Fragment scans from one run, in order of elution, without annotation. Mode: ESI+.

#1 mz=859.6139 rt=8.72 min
       Product m/z  RelativeIntensity
=====================================
            99.043                 73
           117.057                100
           389.237                 70
           409.258                 83
           438.280                 75
           467.305                 74
           525.350                 73
           583.390                 81
           816.308                 90
           857.801                 88

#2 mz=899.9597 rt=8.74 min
       Product m/z  RelativeIntensity
=====================================
           880.278                 34
           880.612                 59
           880.948                 46
           881.283                 24
           881.620                 10
           895.958                 12
           896.283                 14
           896.616                 11
           897.822                  8
           899.960                100

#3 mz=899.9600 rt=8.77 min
       Product m/z  RelativeIntensity
=====================================
           861.258                  9
           861.601                  6
           880.275                 49
           880.614                 52
           880.949                 34
           881.279                 14
           895.626                  6
           895.962                 16
           896.288                 15
           899.959                100

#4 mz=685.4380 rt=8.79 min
       Product m/z  RelativeIntensity
=====================================
           685.437                100

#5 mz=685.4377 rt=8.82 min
       Product m/z  RelativeIntensity
=====================================
           665.950                  1
           685.437                100

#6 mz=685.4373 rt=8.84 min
       Product m/z  RelativeIntensity
=====================================
           666.210                  1
           685.437                100

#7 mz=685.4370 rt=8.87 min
       Product m/z  RelativeIntensity
=====================================
           685.437                100

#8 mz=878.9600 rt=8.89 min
       Product m/z  RelativeIntensity
=====================================
           467.305                 41
           525.349                 43
           554.374                 51
           641.431                 29
           838.576                 31
           860.929                 85
           861.264                100
           861.597                 50
           863.580                 29
           875.599                 39

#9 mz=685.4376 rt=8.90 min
       Product m/z  RelativeIntensity
=====================================
           685.437                100

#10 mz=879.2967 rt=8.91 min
       Product m/z  RelativeIntensity
=====================================
           117.058                 29
           467.306                 31
           496.328                 36
           525.348                 39
           860.929                 37
           861.264                100
           861.598                 43
           875.583                 35
           875.816                 33
           876.066                 40

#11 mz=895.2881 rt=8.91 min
       Product m/z  RelativeIntensity
=====================================
           409.259                 14
           583.388                  9
           612.417                  9
           729.010                 10
           795.544                 10
           852.082                  8
           852.331                  9
           852.575                 14
           852.829                 10
           895.286                100

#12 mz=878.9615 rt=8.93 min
       Product m/z  RelativeIntensity
=====================================
           186.099                 49
           467.302                 73
           496.325                 48
           496.827                 46
           554.374                 45
           860.933                 87
           861.259                 95
           861.595                100
           875.599                 55
           876.069                 57

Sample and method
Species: Paenibacillus
Instrument: impact HD
Run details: material: bacterial culture extract; time: 96 h; medium: Nutrient Broth
Project: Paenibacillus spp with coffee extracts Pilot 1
